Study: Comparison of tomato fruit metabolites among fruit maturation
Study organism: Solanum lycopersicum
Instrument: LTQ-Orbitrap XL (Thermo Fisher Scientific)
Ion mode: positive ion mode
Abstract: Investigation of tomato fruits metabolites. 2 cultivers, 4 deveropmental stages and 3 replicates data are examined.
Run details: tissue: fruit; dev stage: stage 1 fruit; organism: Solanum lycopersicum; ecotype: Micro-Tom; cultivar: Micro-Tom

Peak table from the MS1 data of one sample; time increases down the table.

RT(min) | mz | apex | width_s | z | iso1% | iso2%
5.44 | 390.249 | 3.0e4 | 160 | - | - | -
5.50 | 171.102 | 5.7e4 | 524 | - | - | -
5.53 | 332.134 | 1.7e5 | 22 | 1 | 14 | -
5.53 | 235.184 | 6.3e4 | 9 | - | - | -
5.53 | 376.046 | 3.7e4 | 9 | - | - | -
5.53 | 198.994 | 3.4e4 | 20 | - | - | -
5.53 | 378.044 | 3.2e4 | 17 | - | - | -
5.56 | 158.081 | 1.3e5 | 20 | - | - | -
5.56 | 186.076 | 1.2e5 | 22 | 1 | 11 | -
5.56 | 236.059 | 3.2e4 | 20 | - | - | -
5.56 | 235.175 | 3.0e4 | 49 | - | - | -
5.59 | 312.130 | 1.1e5 | 20 | 1 | 12 | -
5.62 | 115.075 | 5.2e4 | 41 | - | - | -
5.62 | 1146.754 | 3.1e4 | 186 | - | - | -
5.64 | 312.165 | 2.9e5 | 20 | 1 | 12 | -
5.64 | 133.086 | 9.4e4 | 24 | - | - | -
5.64 | 295.139 | 7.9e4 | 20 | - | - | -
5.64 | 176.107 | 3.6e4 | 16 | - | - | -
5.64 | 327.416 | 3.1e4 | 11 | - | - | -
5.64 | 248.186 | 2.8e4 | 41 | - | - | -
5.68 | 348.202 | 2.9e4 | 193 | - | - | -
5.71 | 538.213 | 3.8e4 | 13 | - | - | -
5.74 | 370.171 | 1.2e5 | 27 | 1 | 16 | -
5.74 | 746.272 | 3.0e4 | 15 | - | - | -
5.74 | 320.207 | 2.8e4 | 159 | - | - | -
5.80 | 384.115 | 4.4e4 | 20 | - | - | -
5.80 | 281.159 | 3.1e4 | 28 | - | - | -
5.83 | 182.985 | 1.2e5 | 520 | - | - | -
5.83 | 246.170 | 4.2e4 | 153 | - | - | -
5.86 | 364.233 | 4.6e4 | 189 | - | - | -
5.86 | 217.107 | 3.7e4 | 25 | - | - | -
5.89 | 420.153 | 3.5e4 | 22 | - | - | -
5.92 | 165.167 | 3.9e4 | 14 | - | - | -
5.92 | 266.186 | 3.5e4 | 21 | - | - | -
5.92 | 156.654 | 3.4e4 | 12 | - | - | -
5.92 | 235.118 | 3.0e4 | 17 | - | - | -
5.95 | 466.192 | 8.4e4 | 17 | - | - | -
5.95 | 298.176 | 4.1e4 | 17 | - | - | -
5.95 | 329.327 | 3.5e4 | 14 | - | - | -
5.95 | 142.098 | 3.0e4 | 16 | - | - | -
